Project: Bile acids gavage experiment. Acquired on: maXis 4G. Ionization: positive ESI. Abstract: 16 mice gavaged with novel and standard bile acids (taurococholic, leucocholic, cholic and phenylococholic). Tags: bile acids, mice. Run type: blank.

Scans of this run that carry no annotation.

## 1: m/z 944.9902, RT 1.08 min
# M/Z|abundance
600.7584|183
632.3002|196
646.8777|264
705.6973|225
708.0120|238
790.6014|299
944.9839|1000

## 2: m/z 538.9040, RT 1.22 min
# M/Z|abundance
135.0096|89
302.0585|63
332.8694|65
368.8820|213
369.8772|77
370.8866|75
386.8921|129
392.8312|210
410.8431|125
428.8481|469
429.8477|71
430.8527|77
444.8265|81
446.8616|1000
447.8660|96
448.8660|134
464.8768|371
465.8689|61

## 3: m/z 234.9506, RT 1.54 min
# M/Z|abundance
98.9783|61
102.9714|74
124.0826|56
132.9268|58
134.9434|82
156.9721|98
170.9733|78
174.9856|62
186.9353|88
194.9511|69
196.9977|59
198.9292|184
200.9208|102
204.9464|107
216.9270|68
218.9291|105
231.9236|73
234.9505|1000

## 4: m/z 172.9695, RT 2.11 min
# M/Z|abundance
84.9636|637
85.9666|301
86.9605|296
105.0352|279
105.0751|394
117.9348|491
118.9392|332
138.9507|1000
140.0346|332
142.9863|279
156.9677|540
159.0912|301
170.9653|513

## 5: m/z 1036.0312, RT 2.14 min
# M/Z|abundance
115.0402|185
116.0470|75
413.2700|59
759.7802|56
800.7443|58
943.9896|1000
944.9925|150
946.0604|55

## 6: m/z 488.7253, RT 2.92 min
# M/Z|abundance
101.0739|48
120.0842|1000
121.0885|116
175.1162|78
177.1022|141
191.1188|80
205.0918|43
219.1096|117
255.1469|197
256.1523|61
258.1282|43
272.1684|95
276.1335|125
343.2071|309
410.8517|50
446.8590|81
447.8561|51
458.2337|157

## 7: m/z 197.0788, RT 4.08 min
# M/Z|abundance
78.9931|87
120.0126|63
120.9551|108
121.0719|53
138.9538|430
140.9630|107
156.9608|153
174.9513|78
174.9794|1000
175.9765|132
176.9819|96
192.9849|241
194.9923|186

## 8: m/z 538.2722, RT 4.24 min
# M/Z|abundance
95.0906|67
148.0065|1000
149.0057|98
213.1269|71
313.8727|64
314.2772|129
353.3215|91
368.8873|71
404.2858|92
409.6834|69
410.8395|194
413.2679|138
440.4366|64
480.4718|101
481.5237|65
502.2637|75
504.2646|84
520.2684|71

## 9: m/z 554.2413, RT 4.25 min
# M/Z|abundance
110.0753|194
148.0087|224
166.0882|171
175.0583|154
199.1446|196
244.1689|171
297.9324|137
328.9309|171
358.0930|143
370.8809|234
388.8905|167
389.8828|141
410.7989|139
454.9874|129
518.2138|329
536.2368|1000
537.2278|190
538.2363|146

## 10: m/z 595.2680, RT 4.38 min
# M/Z|abundance
133.1063|50
300.9366|49
426.0435|60
454.9870|50
460.9032|55
462.0463|49
481.8533|62
482.5491|60
536.2337|193
552.2175|66
554.1865|64
554.2411|1000
555.2480|448
556.2392|63
565.6847|67
570.2567|63
572.2542|322
574.2521|74

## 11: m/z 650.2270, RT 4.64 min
# M/Z|abundance
554.1953|62
554.2433|1000
555.2481|333
556.2444|108
572.2578|132
573.2508|49

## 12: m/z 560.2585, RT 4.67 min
# M/Z|abundance
242.0032|29
244.0175|42
322.3568|25
341.8570|29
368.1393|28
397.0951|29
412.7243|33
424.4864|29
473.7798|27
504.2138|31
506.2416|46
507.2336|39
525.2593|35
552.1930|28
554.2430|130
557.2662|34
558.2354|86
560.2610|1000

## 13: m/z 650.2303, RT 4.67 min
# M/Z|abundance
554.2447|1000
555.2425|270
556.2388|117
572.2542|145
574.2476|33

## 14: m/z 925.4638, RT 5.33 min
# M/Z|abundance
286.1366|36
460.2339|37
773.7634|32
921.9006|38
922.0121|1000
923.0115|552

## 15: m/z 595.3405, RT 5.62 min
# M/Z|abundance
142.9992|66
180.1033|1000
181.1135|57
280.1004|55
284.1876|56
303.1704|190
304.1637|59
330.9113|55
337.2518|57
413.2117|55
421.2178|56
461.2141|63
569.7123|106

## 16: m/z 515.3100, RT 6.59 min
# M/Z|abundance
104.1107|644
146.9843|71
313.2729|115
459.2459|1000
460.2480|62
478.3254|30

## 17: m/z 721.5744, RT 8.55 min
# M/Z|abundance
119.0888|68
133.0836|120
147.1060|69
177.1176|140
181.0841|68
184.0741|1000
191.1247|65
199.0942|62
213.1110|62
217.1815|74
399.2562|67
506.3676|62
542.4784|64
547.8915|72
558.7780|64
666.4799|68
674.3990|67
695.4460|62

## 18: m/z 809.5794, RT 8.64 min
# M/Z|abundance
147.0998|126
173.1149|62
177.1127|80
184.0752|1000
185.0767|65
191.1314|93
195.1141|46
205.1449|94
207.9991|69
402.7894|52
533.3622|44
623.4966|44
627.5367|59
628.5429|94
644.4678|50
806.5670|99
807.5653|99
809.5773|65

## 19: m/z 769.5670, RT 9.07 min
# M/Z|abundance
89.0644|56
101.0991|68
129.0914|87
133.0877|127
134.0959|54
144.0733|57
145.1180|54
147.1051|89
182.1199|57
184.0741|1000
191.1308|111
199.0939|65
213.1069|66
226.9527|54
257.1376|56
341.3035|73
627.5479|93
634.2682|67

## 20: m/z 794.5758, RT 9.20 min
# M/Z|abundance
101.0669|66
103.0798|71
135.0060|96
147.1053|167
159.1352|70
177.1145|134
184.0738|1000
191.1275|126
199.0958|100
205.1382|88
213.1084|125
215.1456|69
227.1207|70
310.2892|67
416.2931|81
605.5285|102
605.5690|72
607.5616|68

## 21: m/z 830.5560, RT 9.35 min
# M/Z|abundance
133.0930|83
135.0087|88
145.1248|63
146.9831|131
175.1374|74
178.1131|65
184.0726|1000
191.1291|184
207.9823|60
208.0004|91
213.1094|132
222.1501|58
291.1621|66
339.3059|69
648.5020|67
693.4580|98
771.4827|80
828.5418|60

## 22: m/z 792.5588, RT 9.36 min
# M/Z|abundance
133.0903|48
145.1245|34
147.1027|48
177.1122|69
180.1085|58
184.0751|1000
185.0794|113
191.1273|106
237.1031|30
280.8983|31
410.2349|33
431.2609|35
605.5587|138
606.5421|67
607.3705|38
635.4066|35
652.5316|42

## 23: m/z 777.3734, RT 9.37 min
# M/Z|abundance
133.0893|506
147.1062|698
159.1397|307
169.0895|263
177.1152|604
184.0760|569
191.1288|1000
201.1359|207
203.1635|285
205.1394|343
215.1250|304
353.8898|209
375.2024|219
392.2815|355
597.4871|511
637.5540|285
721.4756|917
722.4716|248

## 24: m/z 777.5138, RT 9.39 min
# M/Z|abundance
115.1361|261
117.0985|248
133.0881|287
147.1056|465
177.1106|548
184.0753|765
191.1330|394
203.1580|238
205.1448|525
221.1385|251
235.1541|475
252.1676|245
271.1523|311
410.7559|253
597.4853|541
721.4773|1000
722.4861|501
775.5345|261

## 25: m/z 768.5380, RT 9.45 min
# M/Z|abundance
89.0669|112
133.0869|336
146.9838|107
147.1021|150
161.1222|164
164.0113|182
184.0764|1000
185.0834|209
191.1255|151
213.1112|98
229.1459|101
257.1340|175
341.3057|91
417.2503|124
603.5382|115
627.5397|189
723.4828|112
766.5612|144

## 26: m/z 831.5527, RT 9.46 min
# M/Z|abundance
86.1038|105
103.0816|82
133.0911|146
145.1250|76
146.9825|89
173.1546|69
184.0743|1000
191.1276|162
207.9974|233
213.1121|71
227.1240|75
475.2827|67
563.3394|94
575.4925|76
649.5175|67
651.5077|80
745.4733|67
776.5905|69

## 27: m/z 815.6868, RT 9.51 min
# M/Z|abundance
89.0667|40
133.0887|111
184.0751|1000
185.0754|71
191.1284|53
207.9958|132
587.5499|42
638.5917|31

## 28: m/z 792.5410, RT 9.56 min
# M/Z|abundance
133.0886|136
137.1350|59
161.1209|62
172.1101|44
177.0881|46
184.0751|1000
185.0731|122
197.0788|45
199.0965|61
226.9503|61
315.0005|73
337.2705|45
461.2770|64
519.3135|43
605.5469|72
606.5506|138
651.5281|49
653.5483|50

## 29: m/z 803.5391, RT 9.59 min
# M/Z|abundance
143.1093|76
145.1215|99
146.9823|155
147.1049|89
177.1082|80
184.0753|477
189.1509|80
191.1260|81
199.0994|78
205.1583|72
237.1051|72
301.1476|66
413.2637|1000
414.2675|281
417.3616|90
621.4905|118
623.4993|115
747.4997|115

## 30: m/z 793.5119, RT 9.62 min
# M/Z|abundance
89.0684|95
103.0832|121
129.0972|99
133.0869|123
147.1032|89
157.1064|89
158.1020|97
164.0116|86
177.1189|188
184.0754|1000
185.0768|192
186.0794|76
191.1268|187
221.1756|89
257.0675|86
257.1343|83
605.5487|224
652.5297|93

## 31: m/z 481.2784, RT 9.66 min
# M/Z|abundance
98.0719|43
135.0036|47
181.0893|45
184.8863|53
195.0936|46
228.2330|48
237.1104|129
300.8864|48
313.1575|48
322.8703|48
323.1392|47
349.1796|43
481.2809|1000

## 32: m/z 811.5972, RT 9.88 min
# M/Z|abundance
89.0665|122
103.0832|95
133.0893|84
145.0885|80
147.1049|115
175.1353|81
177.1147|124
184.0741|1000
205.1444|103
207.9952|137
282.1877|72
627.5344|77
629.5261|73
807.5944|100
808.5754|72
808.6164|73
809.5267|103
811.6002|157

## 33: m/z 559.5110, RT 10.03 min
# M/Z|abundance
135.0084|92
185.0669|55
216.9213|82
218.9131|79
219.0202|109
233.1181|65
240.9126|140
251.1215|50
280.9104|56
307.1424|56
308.1998|60
330.8849|85
421.1940|55
423.8199|66
557.4492|65
559.5120|1000

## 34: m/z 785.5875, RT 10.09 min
# M/Z|abundance
133.0911|77
177.1170|127
179.1284|45
184.0752|1000
185.0804|93
191.1317|120
205.1443|48
213.1113|79
229.1443|45
311.1458|49
375.2382|77
441.2216|45
603.5281|50
681.4417|45
782.4827|50
782.5696|73
783.5621|53
785.5939|110

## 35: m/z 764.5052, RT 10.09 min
# M/Z|abundance
117.0995|49
120.9702|54
133.0876|111
135.0055|107
160.0921|59
169.0907|53
184.0755|1000
185.0837|113
226.9548|146
259.1692|47
270.9744|85
283.1175|65
315.0062|83
336.1145|47
390.2099|47
395.1743|47
539.1492|50
625.5089|52

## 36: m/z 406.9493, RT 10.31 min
# M/Z|abundance
123.0468|95
134.0213|55
135.0037|1000
177.0958|52
193.0873|101
195.1016|66
210.0885|60
237.1184|76
292.1566|61
313.1505|56
349.1890|83
351.1396|64
404.2556|64

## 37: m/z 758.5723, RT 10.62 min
# M/Z|abundance
125.0015|74
125.0241|86
135.0012|124
184.0745|1000
185.0739|64
186.1233|56
189.0595|57
191.1424|104
216.9266|218
226.9487|127
237.1087|78
262.9506|60
270.9739|68
271.9781|59
285.1683|63
312.0350|59
489.2162|89
565.2838|57

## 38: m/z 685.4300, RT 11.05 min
# M/Z|abundance
123.0432|122
135.0044|109
137.0670|49
150.9812|47
158.9734|45
209.0816|66
219.0949|45
237.1124|80
287.0044|43
321.1287|45
362.9263|44
378.1865|43
378.8484|48
393.1402|45
427.1855|43
567.5223|50
617.5031|56
685.4339|1000

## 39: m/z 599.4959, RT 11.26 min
# M/Z|abundance
102.0957|49
120.9900|48
135.0033|135
158.9658|120
162.0497|51
197.0763|44
210.0918|44
222.9109|47
226.9540|92
237.1157|47
237.2044|54
256.9074|62
291.1250|44
329.1875|54
379.1461|46
475.1478|51
597.2805|54
599.4974|1000

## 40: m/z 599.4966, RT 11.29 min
# M/Z|abundance
135.0055|94
146.9211|29
149.0211|31
158.9650|40
181.0836|43
182.0886|44
194.9430|31
200.9557|31
210.9694|31
237.1070|47
239.1175|31
279.1183|31
297.1393|35
303.2299|31
349.2032|39
399.2185|31
597.3196|41
599.4959|1000

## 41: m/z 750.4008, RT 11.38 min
# M/Z|abundance
135.0017|53
203.0699|30
226.9475|69
235.0991|40
270.9735|142
291.1144|46
293.1377|30
296.1531|42
331.1148|41
617.5121|39
693.3531|30
709.3790|1000
710.3826|307
711.3817|502
712.3717|114
713.4078|32

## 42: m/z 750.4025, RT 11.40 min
# M/Z|abundance
135.0048|63
226.9490|59
270.9750|121
709.3705|1000
710.3769|453
711.3754|633
712.3887|110
713.3768|51

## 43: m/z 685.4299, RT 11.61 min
# M/Z|abundance
97.0704|50
123.0460|95
135.0065|85
137.0647|48
179.0697|65
181.0863|54
193.0847|63
193.1142|64
203.1061|49
208.1048|47
223.0978|52
226.9531|174
277.1446|62
295.1560|63
325.1624|55
351.1160|48
581.3515|52
685.4275|1000

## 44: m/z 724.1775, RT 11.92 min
# M/Z|abundance
117.0960|65
118.0995|68
123.0452|65
157.1249|112
226.9547|264
265.1057|68
270.9830|98
315.0052|126
383.0637|64
403.3081|70
410.2566|67
467.2643|64
685.3513|89
685.4327|1000
686.4357|665
687.4443|111
707.5620|64
721.3520|96

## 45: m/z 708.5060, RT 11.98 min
# M/Z|abundance
135.0082|108
158.9641|80
181.0874|103
191.0789|92
439.1953|160
495.2646|868
496.2347|83
496.2731|376
551.3312|1000
552.3299|624
553.3206|139
607.3057|92
607.3915|808
608.3932|320
609.4056|133
663.4545|898
664.4618|335
665.4645|216

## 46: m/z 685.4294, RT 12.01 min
# M/Z|abundance
685.4353|1000

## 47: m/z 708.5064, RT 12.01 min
# M/Z|abundance
103.0137|53
222.1524|47
327.0757|60
393.2131|48
439.2082|102
495.2639|519
496.2793|235
551.2740|66
551.3296|1000
552.3337|596
553.3334|153
607.3049|58
607.3871|992
608.3875|420
609.3832|125
663.4497|880
664.4534|398
665.4632|75

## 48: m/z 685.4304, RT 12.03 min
# M/Z|abundance
685.4344|1000

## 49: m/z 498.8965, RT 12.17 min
# M/Z|abundance
90.9824|186
142.9750|62
149.0646|59
158.9698|296
208.8717|76
211.0976|93
215.0569|76
226.9519|1000
233.0773|70
237.1106|90
253.1019|63
294.9349|65
297.9918|63
309.1703|76
429.2188|63
497.2532|106
497.3034|102
497.3615|64

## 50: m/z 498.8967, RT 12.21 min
# M/Z|abundance
123.0459|105
158.9657|556
162.0543|81
173.0578|91
181.0864|110
221.1135|67
225.1066|100
226.9515|1000
235.1330|92
253.1439|96
294.9319|69
300.2893|71
307.1520|65
311.1431|83
326.1620|69
362.9194|74
367.1760|142
497.2560|103

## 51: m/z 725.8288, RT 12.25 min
# M/Z|abundance
117.0994|37
226.9462|51
685.4315|1000
686.3652|34
686.4397|434
687.4379|205
723.5408|36

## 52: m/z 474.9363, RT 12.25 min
# M/Z|abundance
132.9906|122
135.0054|1000
136.0122|75
144.0109|59
158.9635|58
202.9914|131
211.0968|60
247.0966|56
253.1052|71
253.1432|56
268.1235|93
270.0828|80
270.9814|388
274.0714|56
311.1540|65
333.2729|59
343.1595|84
473.3969|99

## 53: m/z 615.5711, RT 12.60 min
# M/Z|abundance
123.0440|296
132.9878|171
135.0040|500
158.9645|129
175.0395|149
181.0846|156
195.1014|175
205.0425|139
211.0930|150
226.9499|268
231.0584|142
237.1090|168
295.1522|156
341.0222|149
612.5648|176
613.3149|168
613.5481|353
615.5750|1000

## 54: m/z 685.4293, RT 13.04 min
# M/Z|abundance
135.0061|106
137.0591|103
147.0012|51
166.0706|51
181.0806|50
183.0680|67
190.0167|45
223.0947|45
226.9478|65
233.1176|56
253.1118|51
295.1443|45
342.9904|65
521.2661|46
547.3539|46
627.6363|47
683.5699|54
685.4366|1000

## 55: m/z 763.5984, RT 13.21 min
# M/Z|abundance
145.1209|42
164.0104|67
184.0742|1000
185.0766|72
186.0745|31
191.1313|35
201.1324|32
205.1342|36
216.9243|32
390.0281|32
577.5174|49
759.5790|73
760.5830|92
763.6002|142

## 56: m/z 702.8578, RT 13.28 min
# M/Z|abundance
90.9842|32
158.9662|133
184.0744|61
226.9525|1000
227.9556|52
294.9388|52
362.9261|152
430.9140|87

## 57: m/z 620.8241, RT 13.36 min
# M/Z|abundance
158.9647|328
220.9373|391
249.1082|402
280.8918|776
282.8896|776
314.0247|362
346.8960|443
395.9733|333
406.8401|362
496.7198|374
533.7511|431
534.7780|402
540.0024|1000
552.7616|437
587.7064|328
